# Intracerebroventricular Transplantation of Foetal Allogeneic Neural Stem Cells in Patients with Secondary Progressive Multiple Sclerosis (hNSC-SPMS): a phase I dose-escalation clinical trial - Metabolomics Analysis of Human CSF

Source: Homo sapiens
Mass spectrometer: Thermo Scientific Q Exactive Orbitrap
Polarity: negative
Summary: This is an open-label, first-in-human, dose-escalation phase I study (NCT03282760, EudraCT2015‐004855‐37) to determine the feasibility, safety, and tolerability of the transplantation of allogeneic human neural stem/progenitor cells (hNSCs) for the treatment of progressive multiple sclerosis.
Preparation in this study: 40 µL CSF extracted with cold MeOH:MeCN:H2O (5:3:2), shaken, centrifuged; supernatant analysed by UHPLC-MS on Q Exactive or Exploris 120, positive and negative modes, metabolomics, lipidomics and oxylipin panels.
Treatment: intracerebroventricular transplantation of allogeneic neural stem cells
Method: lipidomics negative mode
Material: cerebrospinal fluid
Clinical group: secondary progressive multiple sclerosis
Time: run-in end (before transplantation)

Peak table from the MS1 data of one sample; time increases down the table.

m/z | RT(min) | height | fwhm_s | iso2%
299.044 | 2.75 | 1.4e6 | 6 | -
166.039 | 2.75 | 1.2e6 | 4 | 3
150.008 | 2.75 | 7.3e5 | 4 | -
571.112 | 2.75 | 4.7e5 | 10 | 68
719.150 | 2.75 | 4.5e5 | 4 | 82
337.236 | 2.75 | 2.6e5 | 6 | -
150.012 | 2.75 | 2.1e5 | 5 | -
135.047 | 2.75 | 1.9e5 | 3 | -
283.086 | 2.75 | 1.6e5 | 5 | -
158.975 | 2.76 | 3.2e5 | 50 | -
395.069 | 2.76 | 2.5e5 | 5 | 35
357.014 | 2.76 | 2.3e5 | 18 | -
707.077 | 2.76 | 1.7e5 | 5 | -
243.053 | 2.76 | 1.5e5 | 5 | -
255.233 | 2.77 | 1.2e7 | 6 | 1
717.357 | 2.77 | 5.5e5 | 5 | 26
599.060 | 2.78 | 4.3e5 | 6 | 46
635.037 | 2.78 | 1.9e5 | 3 | 51
520.103 | 2.78 | 1.3e5 | 5 | -
509.009 | 2.78 | 1.2e5 | 6 | -
389.291 | 2.80 | 4.1e5 | 6 | -
669.120 | 2.80 | 1.5e5 | 5 | -
524.112 | 2.81 | 2.8e5 | 12 | -
281.249 | 2.82 | 3.0e5 | 7 | -
460.085 | 2.84 | 2.8e5 | 3 | -
141.016 | 2.84 | 1.7e5 | 3 | -
595.101 | 2.84 | 7.7e5 | 4 | 38
301.023 | 2.85 | 2.0e5 | 11 | -
535.098 | 2.86 | 3.2e5 | 3 | 30
793.168 | 2.87 | 1.8e5 | 2 | 92
269.249 | 2.87 | 1.6e5 | 12 | -
820.186 | 2.87 | 2.0e5 | 4 | 51
141.016 | 2.87 | 1.8e5 | 17 | -
803.198 | 2.87 | 1.6e5 | 3 | -
804.198 | 2.87 | 1.4e5 | 2 | -
805.194 | 2.87 | 1.2e5 | 2 | -
449.099 | 2.89 | 1.5e5 | 4 | -
359.084 | 2.89 | 1.2e5 | 5 | -
461.116 | 2.90 | 2.3e8 | 10 | 28
923.240 | 2.90 | 2.0e7 | 4 | 80
521.137 | 2.90 | 1.6e7 | 10 | 24
389.077 | 2.90 | 8.4e6 | 9 | 17
465.110 | 2.90 | 4.7e6 | 10 | 6
371.066 | 2.90 | 2.3e6 | 13 | 21
593.123 | 2.90 | 2.1e6 | 4 | 37
508.121 | 2.90 | 1.1e6 | 14 | -
543.120 | 2.90 | 1.1e6 | 10 | 23
815.179 | 2.90 | 9.3e5 | 3 | 65
509.118 | 2.90 | 7.0e5 | 14 | -
317.037 | 2.90 | 4.0e5 | 10 | 14
683.173 | 2.90 | 3.0e5 | 4 | 52
431.124 | 2.90 | 2.9e5 | 11 | -
833.190 | 2.90 | 2.5e5 | 3 | 84
501.087 | 2.90 | 2.3e5 | 12 | -
745.388 | 2.90 | 1.7e5 | 10 | -
431.086 | 2.90 | 1.5e5 | 5 | -
907.229 | 2.90 | 1.5e5 | 4 | -
905.229 | 2.90 | 1.3e5 | 5 | -
461.391 | 2.90 | 1.1e5 | 4 | -
525.112 | 2.91 | 1.3e5 | 13 | -
339.002 | 2.91 | 1.1e5 | 5 | -
579.180 | 2.91 | 1.4e5 | 10 | -
645.130 | 2.92 | 2.8e5 | 5 | -
460.095 | 2.92 | 1.8e5 | 5 | -
1074.257 | 2.92 | 1.8e5 | 6 | 65
135.047 | 2.92 | 1.4e5 | 3 | -
656.160 | 2.92 | 1.4e5 | 4 | -
460.080 | 2.93 | 3.3e5 | 3 | -
655.159 | 2.93 | 1.6e5 | 5 | -
1073.256 | 2.94 | 1.6e5 | 5 | -
475.131 | 2.96 | 1.5e5 | 4 | 17
533.156 | 2.97 | 2.9e5 | 2 | 24
283.264 | 2.99 | 5.6e6 | 5 | 2
894.206 | 2.99 | 2.4e5 | 3 | 68
867.188 | 2.99 | 2.1e5 | 3 | 94
877.216 | 2.99 | 1.8e5 | 3 | -
878.216 | 2.99 | 1.7e5 | 3 | 48
365.267 | 2.99 | 1.4e5 | 6 | -
223.375 | 2.99 | 1.1e5 | 6 | -
896.155 | 3.00 | 1.8e5 | 7 | -
253.075 | 3.01 | 1.1e5 | 8 | -
655.123 | 3.01 | 1.3e5 | 6 | -
647.110 | 3.03 | 1.1e6 | 5 | 71
674.129 | 3.03 | 7.0e5 | 5 | 35
695.166 | 3.03 | 2.1e5 | 5 | 32
806.135 | 3.03 | 1.1e5 | 6 | -
521.083 | 3.04 | 2.2e7 | 4 | 31
445.085 | 3.04 | 4.0e6 | 5 | 22
449.044 | 3.04 | 1.6e6 | 4 | 19
611.133 | 3.04 | 1.5e6 | 4 | 34
581.104 | 3.04 | 1.1e6 | 5 | 29
525.078 | 3.04 | 7.8e5 | 4 | 5
491.090 | 3.04 | 7.4e5 | 5 | 21
743.192 | 3.04 | 7.1e5 | 6 | 48
377.004 | 3.04 | 5.0e5 | 4 | 20
603.086 | 3.04 | 2.8e5 | 4 | 25
419.051 | 3.04 | 2.5e5 | 5 | 20
509.064 | 3.04 | 1.9e5 | 4 | 26
1223.274 | 3.04 | 1.7e5 | 3 | -
304.964 | 3.04 | 1.4e5 | 5 | -
347.011 | 3.04 | 1.2e5 | 4 | -
729.178 | 3.05 | 6.4e5 | 4 | 51
150.008 | 3.05 | 5.9e5 | 5 | -
166.043 | 3.05 | 4.7e5 | 5 | -
151.005 | 3.05 | 4.1e5 | 5 | -
209.067 | 3.05 | 3.5e5 | 5 | 8
387.098 | 3.05 | 3.4e5 | 5 | 19
731.067 | 3.06 | 1.2e5 | 9 | -
671.100 | 3.07 | 2.1e6 | 4 | 46
719.150 | 3.07 | 6.8e5 | 5 | 68
707.077 | 3.07 | 2.8e5 | 4 | 72
581.051 | 3.07 | 1.1e5 | 5 | -
593.123 | 3.08 | 1.4e7 | 3 | 39
683.173 | 3.08 | 1.2e6 | 5 | 46
734.096 | 3.08 | 1.2e5 | 4 | 44
746.169 | 3.08 | 4.3e5 | 5 | 54
968.224 | 3.08 | 1.5e5 | 3 | 73
519.104 | 3.09 | 2.5e5 | 6 | -
669.119 | 3.11 | 1.8e5 | 4 | -
667.142 | 3.11 | 1.4e5 | 6 | -
505.051 | 3.13 | 1.6e5 | 7 | 30
896.190 | 3.13 | 1.2e5 | 4 | 69
595.101 | 3.14 | 8.1e5 | 5 | 39
653.088 | 3.14 | 2.3e5 | 12 | 38
869.165 | 3.14 | 1.5e5 | 3 | 96
815.180 | 3.14 | 1.4e5 | 4 | 63
743.140 | 3.15 | 5.9e6 | 12 | 54
833.190 | 3.15 | 3.1e5 | 4 | 68
535.099 | 3.15 | 5.2e5 | 3 | 28
793.169 | 3.15 | 5.0e5 | 4 | 95
803.197 | 3.15 | 4.7e5 | 3 | 62
820.188 | 3.15 | 4.6e5 | 4 | 58
803.161 | 3.22 | 1.9e5 | 4 | 51
894.206 | 3.24 | 3.6e5 | 4 | 67
878.216 | 3.24 | 2.6e5 | 3 | 41
867.188 | 3.25 | 3.1e5 | 4 | 100
877.217 | 3.25 | 2.6e5 | 3 | -
893.157 | 3.26 | 7.9e5 | 7 | 66
803.107 | 3.26 | 4.5e5 | 6 | 55
533.156 | 3.26 | 3.6e5 | 3 | 24
779.117 | 3.29 | 1.9e5 | 7 | 97
806.136 | 3.29 | 1.7e5 | 7 | 59
743.191 | 3.31 | 7.8e5 | 4 | 49
969.227 | 3.31 | 1.9e5 | 3 | 49
730.178 | 3.31 | 1.5e5 | 4 | -
731.177 | 3.31 | 1.2e5 | 4 | 20
729.179 | 3.32 | 1.9e5 | 4 | -
968.228 | 3.32 | 1.9e5 | 3 | -
943.205 | 3.32 | 1.8e5 | 3 | 49
359.015 | 3.32 | 1.8e5 | 28 | -
941.207 | 3.32 | 1.5e5 | 3 | -
952.235 | 3.32 | 1.3e5 | 3 | 49
951.235 | 3.32 | 1.3e5 | 3 | -
343.037 | 3.32 | 1.7e5 | 26 | -
593.123 | 3.33 | 1.7e7 | 3 | 42
683.173 | 3.33 | 1.5e6 | 4 | 45
719.150 | 3.33 | 5.8e5 | 4 | 78
747.170 | 3.33 | 3.2e5 | 3 | 35
236.992 | 3.33 | 2.3e5 | 30 | -
166.086 | 3.33 | 1.9e5 | 53 | -
746.169 | 3.34 | 4.2e5 | 3 | -
187.009 | 3.34 | 2.2e5 | 28 | -
283.029 | 3.34 | 1.3e5 | 26 | 17
667.142 | 3.36 | 1.2e5 | 5 | 44
833.191 | 3.37 | 3.5e5 | 4 | 67
869.167 | 3.37 | 2.1e5 | 5 | 98
896.188 | 3.37 | 1.9e5 | 5 | 70
815.180 | 3.37 | 1.7e5 | 5 | -
816.180 | 3.37 | 1.5e5 | 4 | 35
533.407 | 3.47 | 2.7e5 | 23 | -
473.386 | 3.47 | 2.0e5 | 22 | -
641.573 | 3.76 | 1.6e5 | 14 | -
701.595 | 3.77 | 5.9e5 | 15 | 17
677.551 | 3.77 | 1.2e5 | 14 | -
785.671 | 3.89 | 1.3e5 | 19 | -
389.310 | 4.38 | 4.8e5 | 57 | -
209.949 | 4.39 | 1.1e6 | 61 | 14
477.250 | 4.43 | 2.2e5 | 63 | -
182.929 | 4.43 | 1.1e5 | 63 | -
435.203 | 4.43 | 7.5e5 | 66 | -
287.995 | 4.47 | 2.1e5 | 62 | -
436.206 | 4.47 | 2.0e5 | 63 | -
411.158 | 4.47 | 1.5e5 | 54 | -
525.250 | 4.57 | 1.9e5 | 66 | -
176.980 | 4.70 | 1.4e5 | 30 | -
192.958 | 4.70 | 1.3e5 | 32 | -
201.025 | 4.70 | 3.4e6 | 28 | 15
217.003 | 4.70 | 2.9e6 | 28 | 1
359.015 | 4.70 | 3.5e5 | 3 | 12
343.038 | 4.70 | 2.4e5 | 3 | 25
202.987 | 4.70 | 1.8e5 | 29 | -
374.993 | 4.70 | 1.2e5 | 3 | -
236.992 | 4.71 | 3.4e5 | 3 | -
283.029 | 4.72 | 2.2e5 | 3 | 17
299.007 | 4.72 | 1.3e5 | 3 | -
234.976 | 4.73 | 6.1e5 | 28 | 38
